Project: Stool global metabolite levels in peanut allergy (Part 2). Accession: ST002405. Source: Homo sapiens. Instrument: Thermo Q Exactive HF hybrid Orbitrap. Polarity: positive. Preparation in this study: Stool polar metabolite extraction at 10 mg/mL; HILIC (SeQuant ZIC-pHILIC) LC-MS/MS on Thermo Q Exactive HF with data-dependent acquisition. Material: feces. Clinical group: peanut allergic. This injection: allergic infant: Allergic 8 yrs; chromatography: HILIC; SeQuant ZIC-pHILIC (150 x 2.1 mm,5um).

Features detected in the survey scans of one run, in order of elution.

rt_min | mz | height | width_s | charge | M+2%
8.09 | 103.124 | 1.8e5 | 13 | - | -
8.09 | 278.113 | 1.7e5 | 12 | - | -
8.09 | 148.061 | 1.6e5 | 10 | - | -
8.09 | 313.175 | 1.6e5 | 21 | - | -
8.09 | 287.125 | 1.5e5 | 22 | - | -
8.09 | 271.128 | 1.5e5 | 40 | - | -
8.12 | 173.129 | 7.4e5 | 11 | - | -
8.12 | 363.215 | 3.2e5 | 15 | - | -
8.12 | 244.119 | 2.6e5 | 10 | - | -
8.12 | 291.169 | 2.0e5 | 12 | - | -
8.12 | 409.207 | 2.0e5 | 16 | - | -
8.12 | 141.097 | 1.8e5 | 8 | - | -
8.12 | 87.094 | 1.8e5 | 9 | - | -
8.12 | 269.113 | 1.7e5 | 30 | - | -
8.12 | 228.087 | 1.7e5 | 9 | - | -
8.12 | 158.118 | 1.6e5 | 8 | - | -
8.12 | 268.119 | 1.1e5 | 12 | - | -
8.14 | 363.211 | 3.7e5 | 25 | - | -
8.14 | 266.104 | 2.8e5 | 16 | - | -
8.14 | 303.156 | 2.5e5 | 13 | - | -
8.14 | 133.134 | 2.4e5 | 8 | - | -
8.14 | 254.140 | 2.1e5 | 15 | - | -
8.14 | 243.097 | 2.0e5 | 22 | - | -
8.14 | 280.140 | 1.9e5 | 12 | - | -
8.14 | 241.119 | 1.8e5 | 11 | - | -
8.14 | 217.068 | 1.6e5 | 19 | - | -
8.14 | 258.096 | 1.6e5 | 12 | - | -
8.14 | 299.160 | 1.5e5 | 9 | - | -
8.16 | 150.091 | 7.6e5 | 6 | - | -
8.16 | 300.146 | 4.4e5 | 12 | - | -
8.16 | 295.141 | 4.4e5 | 15 | - | -
8.16 | 216.158 | 3.0e5 | 16 | - | -
8.16 | 278.172 | 2.9e5 | 9 | - | -
8.16 | 228.097 | 2.2e5 | 12 | - | -
8.16 | 192.123 | 2.2e5 | 9 | - | -
8.16 | 409.210 | 2.2e5 | 9 | - | -
8.16 | 348.166 | 1.5e5 | 13 | - | -
8.16 | 282.132 | 1.5e5 | 25 | - | -
8.16 | 310.128 | 1.2e5 | 27 | - | -
8.19 | 204.160 | 4.1e5 | 15 | - | -
